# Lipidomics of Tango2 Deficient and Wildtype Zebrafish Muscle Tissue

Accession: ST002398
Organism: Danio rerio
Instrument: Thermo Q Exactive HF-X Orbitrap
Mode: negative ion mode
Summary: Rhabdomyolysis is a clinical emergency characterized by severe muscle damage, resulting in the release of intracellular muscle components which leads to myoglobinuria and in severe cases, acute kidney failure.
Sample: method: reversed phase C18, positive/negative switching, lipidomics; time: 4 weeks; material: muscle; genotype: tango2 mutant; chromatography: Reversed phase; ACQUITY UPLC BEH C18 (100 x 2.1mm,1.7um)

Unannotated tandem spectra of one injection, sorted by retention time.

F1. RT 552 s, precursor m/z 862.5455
productMz: [60.9272,60.9304,120.8496,213.0144,701.9886,702.1118]
rel: [100,46,42,90,67,53]

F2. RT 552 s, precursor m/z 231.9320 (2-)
productMz: [60.5852,84.9378,85.9457,98.9536,99.9249,100.9328,113.9412,115.9199,116.9277,127.8697,128.9275,129.9356,141.9361,142.9438,143.9515,144.9229,147.9459,157.9311,158.9384,159.0421,160.0457,168.0711,175.9416,186.9339,187.9418,218.6678,218.6949,218.9244]
rel: [4,26,7,5,82,34,12,55,47,8,4,31,6,32,44,20,10,12,4,4,4,4,100,52,68,7,7,9]

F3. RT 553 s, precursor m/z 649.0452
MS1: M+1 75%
productMz: [60.9281,120.0316,213.0148,291.0337,301.7060,347.0117,367.0190,387.0285,435.0226,436.0327,471.0205,514.5812,521.0137,580.0497,629.0490,649.0460]
rel: [3,1,4,2,2,3,2,2,20,1,1,2,1,2,3,100]

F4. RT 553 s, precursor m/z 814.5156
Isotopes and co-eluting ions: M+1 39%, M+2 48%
productMz: [59.0128,59.0869,60.9282,60.9312,78.9581,91.9211,127.9258,149.8227,167.2111,168.0428,224.0697,255.2334,257.2274,279.2343,301.2176,303.2340,304.2354,327.2333,701.8918,764.5219,791.3915]
rel: [12,13,27,11,24,10,11,11,10,29,16,100,22,66,90,18,13,17,19,13,11]

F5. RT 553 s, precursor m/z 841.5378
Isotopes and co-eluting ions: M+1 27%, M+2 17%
productMz: [60.9248,61.9874,74.0219,76.9554,78.9581,185.1594,281.2486,301.2185,302.2211,303.2331,406.9623,701.9023,746.3499]
rel: [7,100,3,4,4,3,4,9,7,4,3,5,3]

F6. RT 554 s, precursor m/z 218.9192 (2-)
productMz: [56.4784,60.9345,68.0972,132.9905,138.5002,149.7931,151.0494,154.9918,160.8416,170.9879,171.0029,174.9898,175.0370,178.9921,179.0099,190.9925,198.9825,199.0004,203.6367,231.2047]
rel: [8,25,8,14,7,10,8,10,16,38,13,100,13,48,12,26,41,62,10,9]

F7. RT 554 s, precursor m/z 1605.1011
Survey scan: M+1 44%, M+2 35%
productMz: [113.9953,255.2331,256.2356,257.2264,301.2183,302.2195,426.9964,701.7663,764.3732,764.5302,765.5312,1557.3789]
rel: [12,100,21,21,85,24,11,14,10,36,25,12]

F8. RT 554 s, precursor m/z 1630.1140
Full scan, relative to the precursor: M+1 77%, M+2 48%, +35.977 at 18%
productMz: [115.8215,155.9755,164.8678,255.2309,257.2253,281.2460,301.2183,403.3853,404.4070,404.8814,601.1075,711.5958,764.5281,790.5390,1021.5878,1090.4071,1420.6263]
rel: [10,11,10,38,16,47,100,12,12,12,12,25,28,25,11,11,12]

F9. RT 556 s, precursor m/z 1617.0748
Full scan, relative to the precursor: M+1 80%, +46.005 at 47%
productMz: [132.3403,140.0122,277.4262,283.2411,285.2588,301.7095,327.2301,328.2332,329.2491,330.2521,356.0106,442.6285,702.5697]
rel: [16,18,15,32,16,33,64,18,100,29,13,14,21]

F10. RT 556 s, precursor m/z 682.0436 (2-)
productMz: [60.9242,71.2299,81.3595,92.9942,94.7832,143.0117,144.7001,185.7395,204.5046,213.0145,213.1246,229.0103,239.0116,371.5308,392.6273,453.0336,476.5612,650.0516,650.8750,682.0432]
rel: [8,3,3,4,4,19,4,4,3,40,4,6,7,4,4,100,4,12,4,43]

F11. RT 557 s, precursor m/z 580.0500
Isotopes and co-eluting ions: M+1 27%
productMz: [151.9743,267.1278,301.7049,327.3181,347.2993,367.0356,491.0424,559.0350,560.0496,580.0504]
rel: [1,1,2,1,1,8,2,1,1,100]

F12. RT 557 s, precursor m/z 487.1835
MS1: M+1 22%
productMz: [60.9284,60.9314,73.0397,85.0399,173.0584,259.1068,426.9854,466.9950,487.1838]
rel: [6,6,72,6,9,100,4,3,62]

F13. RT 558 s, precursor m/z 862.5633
productMz: [60.9285,60.9317,109.1167,110.0522,213.0154,217.0695,702.1300]
rel: [58,34,30,32,100,32,53]

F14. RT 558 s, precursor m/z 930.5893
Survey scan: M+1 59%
productMz: [78.9579,114.0604,168.0434,283.2433,304.0287,327.2325,335.2602,646.0692,701.5894,701.7202,753.5591]
rel: [10,11,14,37,11,73,100,11,20,12,11]

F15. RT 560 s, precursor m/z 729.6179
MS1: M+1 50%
productMz: [60.9290,244.9641,275.7466,683.8738,702.0471]
rel: [100,37,41,36,65]

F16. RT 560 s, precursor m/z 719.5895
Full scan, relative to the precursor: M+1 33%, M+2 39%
productMz: [60.9285,78.9582,152.9955,211.1010,227.2028,253.2181,255.2337,281.2508,327.2346,328.2390,354.3644,702.1250]
rel: [36,35,40,20,34,100,80,45,22,24,20,27]

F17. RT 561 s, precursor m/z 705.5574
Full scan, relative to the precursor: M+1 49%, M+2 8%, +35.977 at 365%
productMz: [60.9348,60.9380,78.9581,96.9686,168.0428,705.5535]
rel: [3,2,100,2,96,30]

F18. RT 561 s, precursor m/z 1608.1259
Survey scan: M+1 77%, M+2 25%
productMz: [135.3605,146.1566,247.8840,277.2188,279.2336,281.2458,390.5218,504.3064,711.7792,766.5473,918.4198,1112.2413]
rel: [3,3,3,24,100,13,4,3,12,17,3,4]

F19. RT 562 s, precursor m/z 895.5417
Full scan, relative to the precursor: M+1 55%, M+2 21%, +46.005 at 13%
productMz: [71.9563,78.9581,112.9846,152.9951,223.0023,241.0125,269.2483,269.2740,277.2169,278.2219,283.2427,320.6796,327.2346,349.2757,350.2785,405.2436,567.2956,710.9357,711.0847,782.2999,895.5335]
rel: [11,61,69,42,18,87,100,10,88,43,19,12,32,34,22,19,16,44,28,16,56]

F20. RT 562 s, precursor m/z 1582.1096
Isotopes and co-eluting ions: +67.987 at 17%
productMz: [110.0029,110.9781,117.5368,157.9617,168.0421,187.4832,255.2335,277.2180,279.2335,281.2502,301.6578,389.0466,444.6666,701.8541,718.1401,740.5278,766.5410,1174.8901]
rel: [4,4,4,5,7,4,64,100,96,23,9,4,4,6,5,20,24,5]

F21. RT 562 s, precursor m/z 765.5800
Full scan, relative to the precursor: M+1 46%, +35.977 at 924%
productMz: [60.9287,78.9581,168.0427,224.0694,255.2331,256.2375,277.2179,279.2336,281.2493,301.2186,302.2215,705.5582]
rel: [3,43,43,4,11,5,38,100,29,6,4,18]

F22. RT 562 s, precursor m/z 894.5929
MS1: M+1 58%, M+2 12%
productMz: [68.9950,78.9583,89.0547,112.9846,186.9825,220.1035,222.7698,277.2180,277.2505,301.7024,320.6742,349.2758,409.9865,443.1588,638.1390,701.7076]
rel: [5,8,5,47,6,6,5,100,10,16,5,55,6,6,6,8]

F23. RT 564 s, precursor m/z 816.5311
productMz: [60.9368,78.9580,96.9594,107.1069,114.1322,142.1085,146.9960,168.0433,224.0699,277.2176,279.2337,281.2494,301.2191,303.2333,305.2500,307.2650,362.6608,397.7405,449.7121,710.5446,766.5480]
rel: [13,12,7,5,5,5,5,9,10,74,100,57,16,12,13,17,5,6,5,20,7]

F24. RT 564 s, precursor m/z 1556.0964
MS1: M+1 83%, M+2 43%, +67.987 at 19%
productMz: [117.6698,144.0375,192.2665,255.2329,277.2181,301.7043,359.1201,390.5804,581.7158,607.4288,701.7829,740.5255,801.3148,829.4930,830.6638,1076.1356]
rel: [4,4,4,76,100,9,4,4,4,5,5,32,4,5,4,5]

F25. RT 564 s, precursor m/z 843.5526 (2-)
productMz: [122.6628,153.7552,158.9752,191.1092,258.7367,277.2153,279.2335,280.2373,305.2491,702.0548]
rel: [20,24,28,22,20,28,100,47,27,38]

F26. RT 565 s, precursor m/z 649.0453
productMz: [53.0566,60.9307,172.8774,213.0156,227.2021,338.9844,347.0147,367.2651,387.0234,435.0226,501.0205,521.0180,541.0242,580.0490,629.0410,649.0466]
rel: [1,3,1,2,3,1,2,1,2,21,1,2,2,2,4,100]

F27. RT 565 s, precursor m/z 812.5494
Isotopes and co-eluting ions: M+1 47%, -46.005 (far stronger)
productMz: [59.0127,60.9259,78.9581,140.0110,186.8039,241.2172,269.2492,275.1724,275.2021,283.2445,303.2330,305.2491,327.2340,329.2502,404.9074,701.5825]
rel: [31,41,38,23,14,66,50,13,84,26,100,90,44,32,14,23]

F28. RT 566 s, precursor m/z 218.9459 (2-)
productMz: [54.3311,58.6400,60.9284,63.5129,66.7773,94.0285,97.6759,113.3257,132.9902,135.0253,154.9922,157.8847,158.8924,160.8422,170.9873,174.9897,175.0376,178.9926,190.9923,198.9807,199.0003]
rel: [7,8,12,7,6,7,7,7,21,8,18,9,13,13,35,100,17,64,24,39,57]

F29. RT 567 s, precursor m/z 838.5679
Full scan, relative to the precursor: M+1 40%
productMz: [60.9366,78.9581,140.0107,217.0374,241.2167,255.2334,267.2334,269.2498,301.2188,303.2342,327.2343,329.2521,331.2647,389.6678,428.8503,434.3323,507.1936,710.3824]
rel: [40,20,17,19,25,18,34,22,19,100,21,28,27,18,19,17,16,46]

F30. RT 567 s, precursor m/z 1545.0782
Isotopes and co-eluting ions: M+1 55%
productMz: [109.2903,168.3150,277.2170,279.2316,281.2474,282.2512,301.2151,301.7113,303.2314,710.4425,763.5257]
rel: [21,22,29,90,100,52,99,45,83,74,30]

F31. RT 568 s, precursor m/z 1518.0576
productMz: [116.8813,140.0111,255.2326,257.2270,281.2473,301.2179,581.7365,710.3587,736.5001]
rel: [10,11,100,26,35,99,10,30,26]

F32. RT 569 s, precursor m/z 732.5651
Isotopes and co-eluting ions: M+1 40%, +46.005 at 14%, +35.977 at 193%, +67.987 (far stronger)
productMz: [59.0128,60.9256,71.0129,89.0235,101.0235,113.0236,119.0343,191.8837,225.2234,271.2270,326.2704,443.3607,702.0425]
rel: [95,13,40,100,42,18,26,6,24,8,61,6,9]

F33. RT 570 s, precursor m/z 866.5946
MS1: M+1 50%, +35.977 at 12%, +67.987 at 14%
productMz: [60.9318,61.9523,61.9874,78.9579,168.0434,199.1870,255.2340,279.2337,281.2491,283.2445,297.1142,327.2335,329.2493,496.3416,702.0129,776.2924,806.5716]
rel: [24,11,22,17,19,10,49,22,23,37,11,100,14,20,18,11,12]

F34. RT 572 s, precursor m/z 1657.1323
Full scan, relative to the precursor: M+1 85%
productMz: [126.9490,168.0428,196.0003,224.0689,255.2051,255.2334,256.2375,283.2412,301.7101,317.9958,327.2328,328.2344,702.1868,790.5378,791.5479,886.2093]
rel: [3,7,4,5,6,100,21,8,7,3,35,10,4,18,14,4]

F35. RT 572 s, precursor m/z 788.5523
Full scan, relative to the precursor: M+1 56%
productMz: [60.9280,60.9311,78.9585,80.9413,82.0384,239.2024,241.2176,253.2186,255.2344,267.2340,279.2336,301.2161,303.2340,305.2510,498.8210,503.1482,582.3979,701.9083,728.5241]
rel: [4,10,7,4,4,5,100,13,6,12,86,5,25,15,5,3,4,5,7]

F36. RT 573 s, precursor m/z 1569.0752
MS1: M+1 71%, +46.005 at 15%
productMz: [140.0110,144.7626,244.5099,255.2320,257.2270,281.2491,282.2513,301.2178,301.7036,302.2206,523.2051,701.6514,762.5117,763.5114,791.8024]
rel: [10,8,9,22,21,73,24,100,19,23,8,12,12,11,11]

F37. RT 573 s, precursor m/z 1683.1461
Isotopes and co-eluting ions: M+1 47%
productMz: [133.8636,166.7962,167.5296,168.0431,203.7711,224.0692,229.1955,255.2332,256.2341,279.2320,281.2493,282.2526,283.2437,284.2458,327.2333,328.2347,329.2468,412.1896,702.0253,790.5375,791.5492,816.5565,817.5653,1399.8453]
rel: [6,5,4,12,5,9,8,82,21,19,100,27,29,10,66,22,14,7,7,23,11,16,19,7]

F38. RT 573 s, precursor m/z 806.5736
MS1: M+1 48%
productMz: [59.0127,60.9304,78.9581,140.0111,152.9952,168.0425,196.0380,255.2344,277.2176,279.2339,283.2437,321.2395,327.2348,349.2754,478.3254,496.3411,702.2053]
rel: [14,18,42,7,22,11,6,41,48,7,40,7,61,100,7,20,9]

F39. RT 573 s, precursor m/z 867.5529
productMz: [60.9270,61.9874,78.9580,92.0341,139.1593,169.0828,189.0807,255.2344,281.2489,281.3450,283.2429,284.2466,301.7093,327.2343,328.2367,781.1043,807.5841]
rel: [6,100,4,2,2,3,2,4,6,2,6,3,5,14,10,3,2]

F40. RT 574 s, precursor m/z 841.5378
productMz: [60.9296,60.9330,61.9286,78.8972,255.2334,256.2386,265.2336,283.2454,284.2487,284.6997,327.2346,328.2370,446.2195,668.3973,702.8427]
rel: [37,35,15,17,100,48,17,31,22,17,48,38,17,18,32]

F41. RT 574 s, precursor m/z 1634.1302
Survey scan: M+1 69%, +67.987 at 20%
productMz: [152.9962,156.7009,215.5936,215.6205,241.0111,241.2162,255.2334,277.2179,288.2933,301.6584,327.2311,377.2077,539.2645,828.5652,968.9821]
rel: [32,12,82,66,38,82,28,20,82,20,15,19,16,100,13]

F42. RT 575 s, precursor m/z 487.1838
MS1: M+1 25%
productMz: [73.0397,81.9684,85.0401,147.8079,173.0580,259.1066,301.1158,426.0207,446.9893,487.1833]
rel: [66,3,5,3,9,100,3,3,2,62]

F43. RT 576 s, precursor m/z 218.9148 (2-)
productMz: [50.3009,50.6862,51.1469,51.6226,55.6040,60.9290,60.9321,68.6010,71.0237,132.9904,133.6340,154.2013,169.3379,170.9874,174.9896,175.0192,175.0371,178.9928,179.0100,190.9929,198.9822,199.0000,228.0023]
rel: [8,9,9,11,9,22,17,11,10,16,12,10,12,42,100,10,24,51,14,25,37,59,10]

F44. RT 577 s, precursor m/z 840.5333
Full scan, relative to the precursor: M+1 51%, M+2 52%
productMz: [59.0128,60.8854,78.9580,120.9491,168.0426,215.1855,215.2115,224.0684,255.2334,269.2488,283.2441,327.2335,477.6990,480.3098,714.0865,790.5298]
rel: [9,10,15,5,12,54,21,6,100,5,24,56,5,10,5,6]

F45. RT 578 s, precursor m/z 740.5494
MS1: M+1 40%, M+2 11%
productMz: [60.9375,78.9580,140.0114,152.9957,171.0064,227.0328,241.2177,255.2333,277.2180,278.2212,279.2284,280.2353,281.2485,282.2524,283.2574,288.2933,710.2410,740.5448]
rel: [3,8,3,9,3,2,37,8,25,19,7,4,10,12,4,100,6,7]

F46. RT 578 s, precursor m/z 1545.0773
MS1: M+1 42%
productMz: [140.0112,196.0372,255.2316,256.2373,277.2180,278.2213,279.2328,280.2358,281.2490,282.2529,478.2933,710.4268,712.5050,738.5116,739.5100]
rel: [8,4,5,2,100,27,11,3,47,16,4,5,2,8,9]

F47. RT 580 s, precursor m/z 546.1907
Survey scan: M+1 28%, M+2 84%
productMz: [125.8727,160.8417,546.1907]
rel: [3,100,37]

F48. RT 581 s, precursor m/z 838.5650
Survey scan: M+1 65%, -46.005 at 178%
productMz: [59.0129,60.9296,60.9329,78.9580,96.9597,119.0384,168.0422,241.2170,255.2351,257.2278,269.2492,277.2161,281.2502,299.0404,301.2180,329.2489,357.4091,494.3300,701.9501,778.5350]
rel: [10,12,11,22,5,5,12,23,6,20,100,10,7,7,95,19,7,7,9,10]

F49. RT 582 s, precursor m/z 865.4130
productMz: [60.9265,207.8434,213.0143,214.0172,241.2173,242.8920,260.9031,288.2939,327.2334,328.2366,485.1213,532.1963,701.5810,756.4043]
rel: [74,36,38,62,83,100,62,50,36,32,72,36,48,47]

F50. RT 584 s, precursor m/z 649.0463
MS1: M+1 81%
productMz: [60.9297,60.9333,60.9967,73.0286,105.1374,169.8139,213.0150,327.0084,347.0114,367.0158,387.0252,435.0230,580.0462,629.0385,649.0464]
rel: [2,2,1,1,1,1,2,2,3,2,2,20,3,4,100]

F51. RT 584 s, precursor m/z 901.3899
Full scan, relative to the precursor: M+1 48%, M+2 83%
productMz: [152.9956,186.8665,210.8299,241.2177,242.8924,260.9039,288.2941,301.7086,397.8625,470.7487,485.1155,532.1904,621.9391,701.8853,756.4097,762.6158]
rel: [28,20,17,98,100,53,48,35,16,16,74,37,17,32,65,17]
